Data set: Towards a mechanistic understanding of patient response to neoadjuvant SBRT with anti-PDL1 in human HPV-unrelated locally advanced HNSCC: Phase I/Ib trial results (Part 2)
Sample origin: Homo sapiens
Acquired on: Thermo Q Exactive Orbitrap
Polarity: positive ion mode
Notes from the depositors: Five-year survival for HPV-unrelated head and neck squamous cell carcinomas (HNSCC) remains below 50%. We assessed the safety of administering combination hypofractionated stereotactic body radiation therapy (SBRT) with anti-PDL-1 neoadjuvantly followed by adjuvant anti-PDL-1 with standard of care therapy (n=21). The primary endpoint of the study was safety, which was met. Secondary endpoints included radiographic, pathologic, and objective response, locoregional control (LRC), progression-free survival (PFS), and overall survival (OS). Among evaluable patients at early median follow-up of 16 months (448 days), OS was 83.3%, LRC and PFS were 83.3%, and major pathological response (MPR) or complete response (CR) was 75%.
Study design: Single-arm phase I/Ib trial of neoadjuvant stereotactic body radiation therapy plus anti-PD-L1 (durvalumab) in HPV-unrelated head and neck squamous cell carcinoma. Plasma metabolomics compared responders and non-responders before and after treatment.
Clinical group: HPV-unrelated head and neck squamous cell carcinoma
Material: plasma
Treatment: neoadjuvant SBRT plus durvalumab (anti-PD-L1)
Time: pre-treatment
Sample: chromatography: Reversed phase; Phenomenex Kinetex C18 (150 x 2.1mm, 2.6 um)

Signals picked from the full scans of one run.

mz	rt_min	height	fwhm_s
331.675	3.79	2.1e5	3
114.558	3.79	2.0e5	2
343.924	3.79	1.9e5	4
328.878	3.79	1.9e5	5
336.909	3.79	1.8e5	6
330.877	3.79	1.8e5	2
288.633	3.79	1.7e5	4
162.993	3.79	1.6e5	2
315.929	3.79	1.5e5	6
317.659	3.79	1.5e5	4
355.932	3.79	1.3e5	2
729.591	3.79	1.2e5	1
785.652	3.79	1.2e5	1
423.251	3.79	1.0e5	2
138.541	3.79	9.3e4	2
219.032	3.79	9.0e4	2
187.997	3.79	8.9e4	1
82.537	3.79	3.1e5	4
354.931	3.79	2.9e5	5
86.559	3.79	2.8e5	5
180.044	3.79	2.6e5	4
297.146	3.79	2.4e5	3
161.995	3.79	1.8e5	5
326.880	3.79	1.8e5	2
311.162	3.79	1.7e5	4
225.986	3.79	1.7e5	10
104.030	3.79	1.7e5	4
73.532	3.79	1.7e5	7
130.035	3.79	1.6e5	4
731.605	3.79	1.5e5	3
204.011	3.79	1.5e5	9
184.073	3.79	1.4e5	5
150.988	3.79	1.3e5	2
123.955	3.79	1.3e5	6
104.955	3.79	1.3e5	3
431.249	3.79	1.0e5	2
675.543	3.79	8.8e4	3
92.006	3.79	8.4e4	3
419.248	3.80	3.5e5	4
407.756	3.80	2.5e5	5
116.517	3.80	2.4e5	6
287.633	3.80	2.2e5	4
288.640	3.80	2.0e5	3
104.008	3.80	1.9e5	6
131.023	3.80	1.9e5	7
103.011	3.80	1.8e5	5
482.323	3.80	1.8e5	5
812.615	3.80	1.8e5	3
187.007	3.80	1.7e5	6
122.964	3.80	1.7e5	4
186.000	3.80	1.5e5	2
125.956	3.80	1.4e5	3
129.524	3.80	1.4e5	7
223.014	3.80	1.3e5	19
125.964	3.80	1.3e5	2
153.948	3.80	1.3e5	3
117.015	3.80	1.2e5	2
420.747	3.80	1.1e5	5
432.763	3.80	1.0e5	5
339.908	3.80	9.2e4	3
310.162	3.81	3.6e5	3
131.021	3.81	1.8e5	5
343.285	3.81	1.7e5	3
108.523	3.81	1.3e5	11
137.037	3.81	2.1e5	7
115.517	3.81	1.8e5	3
95.003	3.81	1.5e5	2
190.489	3.81	1.3e5	3
134.032	3.81	1.2e5	4
183.948	3.81	1.1e5	4
420.763	3.82	3.2e5	5
167.986	3.82	2.8e5	6
420.247	3.82	2.6e5	4
483.981	3.82	2.5e5	5
311.661	3.82	2.0e5	5
478.329	3.82	1.8e5	4
184.010	3.82	1.7e5	4
145.954	3.82	1.6e5	10
103.955	3.82	1.6e5	6
380.256	3.82	1.5e5	4
117.024	3.82	1.5e5	10
133.993	3.83	3.3e5	17
142.991	3.83	3.2e5	13
92.503	3.83	3.1e5	8
182.962	3.83	3.0e5	11
193.977	3.83	2.7e5	10
125.972	3.83	2.4e5	6
378.242	3.83	2.0e5	4
173.030	3.83	2.0e5	10
297.646	3.83	1.9e5	4
125.964	3.83	1.7e5	3
94.005	3.83	1.6e5	5
408.246	3.83	1.6e5	2
333.914	3.83	1.5e5	8
132.056	3.83	1.4e5	9
230.005	3.83	1.3e5	11
108.525	3.83	1.1e5	5
120.025	3.83	3.4e5	3
113.518	3.83	3.4e5	8
134.530	3.83	2.3e5	6
202.010	3.83	1.6e5	13
133.063	3.83	1.2e5	2
202.509	3.83	1.1e5	4
95.060	3.84	1.5e5	9
324.883	3.84	1.5e5	5
142.967	3.84	1.4e5	6
379.743	3.84	1.1e5	3
344.922	3.84	1.0e5	4
161.494	3.84	7.4e4	3
145.981	3.84	3.6e5	9
484.979	3.84	3.5e5	4
118.028	3.84	3.4e5	9
344.014	3.84	3.3e5	6
102.128	3.84	3.2e5	8
100.956	3.84	3.2e5	9
112.516	3.84	3.2e5	6
401.763	3.84	3.0e5	4
334.911	3.84	2.5e5	7
191.982	3.84	2.5e5	6
159.986	3.84	2.5e5	8
121.958	3.84	2.3e5	8
166.999	3.84	2.2e5	6
489.958	3.84	2.2e5	4
151.950	3.84	2.1e5	10
325.881	3.84	1.6e5	4
785.586	3.84	1.6e5	2
193.999	3.84	1.5e5	14
179.991	3.84	1.4e5	8
92.006	3.84	1.4e5	4
152.047	3.84	1.4e5	4
148.986	3.84	1.2e5	8
153.139	3.84	1.2e5	6
326.937	3.84	1.1e5	8
348.014	3.84	1.0e5	2
176.492	3.84	9.6e4	3
239.117	3.85	1.0e5	6
342.015	3.85	9.6e4	5
81.045	3.85	2.6e5	18
101.509	3.85	1.6e5	7
227.015	3.85	1.3e5	13
367.991	3.85	1.2e5	4
369.351	3.85	9.3e4	2
189.489	3.85	8.3e4	3
244.997	3.86	1.3e5	7
166.980	3.86	3.7e5	8
145.035	3.86	2.0e5	24
302.019	3.86	1.8e5	7
528.006	3.86	1.6e5	4
150.988	3.86	1.5e5	3
305.017	3.86	1.4e5	4
203.994	3.86	1.1e5	4
169.484	3.86	9.4e4	3
184.018	3.87	2.2e5	10
105.963	3.87	1.1e5	13
169.983	3.87	6.9e4	2
142.980	3.87	6.9e4	5
88.112	3.87	1.4e5	8
176.991	3.87	1.3e5	3
79.498	3.88	2.9e5	8
133.930	3.88	1.5e5	6
98.016	3.88	1.0e5	2
343.852	3.88	9.5e4	2
380.256	3.88	8.4e4	4
114.518	3.89	1.9e5	3
125.955	3.89	1.1e5	9
101.011	3.89	7.7e4	4
175.492	3.90	3.4e5	8
244.000	3.90	2.3e5	3
217.985	3.90	2.2e5	6
168.484	3.90	2.0e5	6
169.002	3.90	2.0e5	4
194.096	3.90	1.7e5	4
195.088	3.90	1.2e5	8
87.509	3.90	1.0e5	3
419.752	3.90	1.0e5	2
125.038	3.90	9.9e4	3
202.509	3.90	9.7e4	2
134.032	3.90	9.4e4	2
378.242	3.90	7.3e4	5
280.915	3.90	3.4e5	4
72.937	3.90	3.0e5	3
243.002	3.90	2.9e5	9
173.956	3.90	2.9e5	13
325.937	3.90	2.5e5	7
196.993	3.90	2.5e5	20
203.971	3.90	2.4e5	4
193.504	3.90	2.3e5	7
119.523	3.90	2.0e5	6
323.883	3.90	2.0e5	10
102.066	3.90	1.8e5	4
151.005	3.90	1.8e5	8
134.928	3.90	1.5e5	7
183.982	3.90	1.4e5	3
219.499	3.90	1.4e5	4
130.035	3.90	1.2e5	3
193.006	3.90	1.2e5	8
327.932	3.90	1.2e5	4
195.979	3.90	7.1e4	3
241.883	3.91	2.5e5	7
159.989	3.91	2.2e5	9
153.948	3.91	1.6e5	3
286.906	3.91	1.5e5	8
442.970	3.91	1.2e5	4
150.988	3.91	8.7e4	3
115.516	3.91	6.9e4	2
125.964	3.92	1.8e5	6
70.991	3.92	1.4e5	10
305.017	3.92	1.3e5	1
161.995	3.92	1.0e5	4
162.994	3.92	8.4e4	3
283.910	3.92	3.7e5	4
96.515	3.92	1.5e5	10
487.963	3.92	1.2e5	7
312.854	3.92	1.2e5	6
178.026	3.92	1.1e5	7
189.959	3.92	1.1e5	4
104.008	3.92	8.9e4	6
231.993	3.92	7.8e4	4
114.961	3.92	7.1e4	1
300.827	3.92	5.7e4	3
105.520	3.93	1.9e5	6
122.964	3.93	1.1e5	5
198.007	3.93	1.1e5	5
327.918	3.93	1.1e5	3
113.071	3.93	6.4e4	4
129.959	3.93	2.4e5	11
311.856	3.93	2.0e5	11
169.006	3.93	1.7e5	9
137.964	3.93	1.3e5	7
311.970	3.93	1.1e5	3
147.984	3.93	9.5e4	11
168.995	3.93	7.4e4	4
81.520	3.94	3.2e5	11
322.883	3.94	2.5e5	5
313.853	3.94	1.3e5	14
277.859	3.94	1.1e5	10
129.536	3.94	3.2e5	2
90.005	3.94	2.3e5	6
150.988	3.94	1.3e5	8
275.938	3.94	1.3e5	8
114.518	3.94	1.2e5	3
115.979	3.94	1.2e5	3
328.878	3.94	9.6e4	2
78.999	3.94	7.2e4	3
119.025	3.95	3.6e5	8
153.998	3.95	2.8e5	11
197.037	3.95	2.4e5	9
98.016	3.95	2.0e5	5
190.967	3.95	1.8e5	5
67.996	3.95	1.6e5	3
350.015	3.95	1.1e5	4
242.022	3.95	1.1e5	13
173.953	3.95	9.0e4	11
285.893	3.95	8.6e4	8
139.963	3.96	3.1e5	12
131.035	3.96	2.6e5	11
290.886	3.96	2.3e5	12
142.962	3.96	1.8e5	11
287.980	3.96	1.5e5	7
316.891	3.96	1.4e5	10
197.013	3.96	9.0e4	1
305.017	3.96	8.2e4	3
120.015	3.96	7.9e4	3
482.984	3.96	7.7e4	2
99.531	3.96	6.4e4	4
110.052	3.96	5.2e4	2
187.984	3.97	1.2e5	6
165.994	3.97	1.0e5	15
144.043	3.97	9.0e4	17
99.010	3.98	3.6e5	10
161.494	3.98	2.4e5	7
87.004	3.98	1.8e5	10
96.972	3.98	7.0e4	10
367.991	3.98	6.3e4	2
72.937	3.99	3.7e5	5
135.992	3.99	3.3e5	14
133.927	3.99	2.3e5	11
326.920	3.99	2.3e5	8
234.956	3.99	2.2e5	12
310.855	3.99	1.8e5	7
193.989	3.99	1.6e5	21
112.956	3.99	1.3e5	8
296.860	3.99	1.2e5	11
119.957	3.99	1.2e5	13
119.514	3.99	1.2e5	2
89.002	3.99	1.1e5	6
181.993	3.99	9.3e4	8
129.951	3.99	8.7e4	10
87.509	3.99	7.8e4	2
517.958	3.99	7.4e4	4
95.973	3.99	7.3e4	8
202.016	3.99	7.1e4	8
69.494	3.99	6.8e4	4
107.517	3.99	1.2e5	14
105.016	3.99	9.3e4	4
211.010	3.99	7.8e4	3
339.855	3.99	6.8e4	2
130.035	3.99	6.1e4	3
159.989	4.00	1.5e5	10
151.996	4.00	1.2e5	8
197.013	4.00	1.1e5	3
100.932	4.00	7.4e4	4
155.974	4.01	1.8e5	21
72.937	4.01	3.1e5	2
222.016	4.01	2.7e5	10
153.011	4.01	2.4e5	12
133.033	4.01	2.4e5	3
121.023	4.01	1.3e5	6
129.954	4.01	9.6e4	15
108.015	4.01	8.8e4	3
195.024	4.01	6.7e4	5
101.011	4.01	5.9e4	5
299.912	4.02	3.6e5	8
197.001	4.02	2.6e5	9
145.985	4.02	2.4e5	18
247.943	4.02	1.8e5	11
313.928	4.02	1.8e5	16
127.972	4.02	1.5e5	21
306.891	4.02	1.4e5	13
104.030	4.02	1.1e5	3
317.889	4.02	9.4e4	5
526.007	4.02	9.1e4	4
230.005	4.02	8.8e4	4
166.476	4.02	8.6e4	6
245.495	4.02	8.5e4	3
114.961	4.02	8.1e4	2
94.547	4.02	7.1e4	4
92.006	4.02	6.4e4	2
219.981	4.02	5.8e4	3
235.973	4.02	1.0e5	7
178.009	4.02	8.5e4	5
125.529	4.03	3.6e5	22
252.936	4.03	7.1e4	11
224.076	4.03	2.9e5	11
166.004	4.03	2.5e5	20
113.518	4.03	2.0e5	5
182.962	4.03	1.9e5	17
267.901	4.03	1.5e5	10
99.514	4.03	1.4e5	2
192.990	4.03	1.4e5	16
202.509	4.03	1.3e5	10
109.989	4.03	1.3e5	6
212.012	4.03	1.1e5	11
490.997	4.03	9.5e4	11
69.495	4.03	9.3e4	4
125.956	4.03	9.2e4	11
324.882	4.03	8.6e4	6
297.861	4.03	8.1e4	13
280.932	4.03	8.0e4	11
153.948	4.03	7.7e4	5
254.915	4.03	7.6e4	2
278.897	4.03	6.9e4	3
120.015	4.03	6.2e4	4
164.136	4.03	5.7e4	4
126.955	4.04	2.4e5	18
169.997	4.04	2.0e5	20
289.889	4.04	1.7e5	5
183.982	4.04	1.0e5	4
172.990	4.04	9.9e4	5
325.860	4.04	9.5e4	3
113.007	4.04	8.9e4	10
229.011	4.04	8.9e4	6
78.999	4.04	8.7e4	4
158.154	4.04	8.2e4	3
272.902	4.04	7.9e4	3
243.497	4.04	7.4e4	2
124.977	4.04	7.3e4	11
354.285	4.04	6.6e4	3
191.996	4.04	6.2e4	3
224.996	4.04	5.5e4	3
138.480	4.04	2.4e5	10
125.964	4.04	2.1e5	12
140.962	4.04	1.7e5	13
98.016	4.04	8.6e4	3
127.967	4.05	3.7e5	21
294.862	4.05	3.5e5	8
72.937	4.05	2.7e5	2
147.970	4.05	2.3e5	8
295.896	4.05	1.7e5	10
332.911	4.05	1.5e5	2
188.512	4.05	1.3e5	7
141.952	4.05	1.2e5	5
251.928	4.05	9.2e4	8
170.981	4.05	9.1e4	12
315.929	4.05	7.2e4	2
151.005	4.05	7.0e4	5
231.993	4.05	6.9e4	4
184.933	4.05	6.7e4	4
308.887	4.05	5.7e4	7
140.011	4.05	5.5e4	11
483.982	4.05	5.4e4	4
92.006	4.06	9.7e4	4
175.511	4.07	1.3e5	15
202.973	4.07	1.0e5	3
184.961	4.07	9.7e4	15
241.998	4.07	8.8e4	12
164.006	4.07	7.0e4	11
292.867	4.07	6.0e4	7
105.954	4.07	5.5e4	4
189.980	4.07	4.9e4	10
